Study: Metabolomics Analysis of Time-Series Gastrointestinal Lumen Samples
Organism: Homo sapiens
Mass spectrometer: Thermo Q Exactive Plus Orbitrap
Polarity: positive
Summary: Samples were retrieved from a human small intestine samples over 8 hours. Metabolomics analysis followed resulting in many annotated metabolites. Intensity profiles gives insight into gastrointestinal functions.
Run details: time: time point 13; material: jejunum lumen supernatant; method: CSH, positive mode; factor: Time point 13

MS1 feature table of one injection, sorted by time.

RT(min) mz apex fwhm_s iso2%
0.73 385.3189 4.6e5 2 -
0.73 323.2706 3.8e5 2 -
0.73 356.3538 3.5e5 2 -
0.73 744.4043 2.9e5 3 -
0.73 399.3351 2.7e5 2 -
0.73 125.9868 2.4e5 22 -
0.73 302.2339 2.1e5 6 -
0.73 388.3073 2.0e5 3 -
0.73 196.1599 1.5e5 5 -
0.73 278.8945 1.2e5 5 -
0.73 443.2782 3.6e5 2 -
0.73 165.0918 2.3e5 1 -
0.73 217.1629 1.7e5 3 -
0.73 196.1816 1.4e5 2 -
0.73 401.2794 1.2e5 2 -
0.74 337.1060 8.7e5 1 -
0.74 376.1769 8.6e5 2 -
0.74 269.1661 7.7e5 2 -
0.74 253.1810 1.9e5 2 -
0.75 315.1240 8.4e5 2 -
0.75 214.1017 7.0e5 14 -
0.75 466.3549 6.5e5 2 -
0.75 324.2911 5.8e5 2 -
0.75 550.3609 4.5e5 2 -
0.75 322.2755 4.0e5 2 -
0.75 227.2014 3.0e5 1 -
0.75 352.2862 2.7e5 2 -
0.75 421.2962 2.7e5 2 -
0.75 749.3604 2.3e5 2 -
0.75 516.2423 2.3e5 1 -
0.75 214.0713 2.1e5 26 -
0.76 295.2280 8.4e5 2 -
0.76 297.2436 7.8e5 2 -
0.76 542.3265 7.7e5 1 -
0.76 677.3773 7.1e5 1 -
0.76 568.3272 7.1e5 2 -
0.76 379.2969 7.0e5 2 -
0.76 261.2225 6.3e5 1 -
0.76 335.2206 6.2e5 2 -
0.76 411.3599 5.8e5 2 -
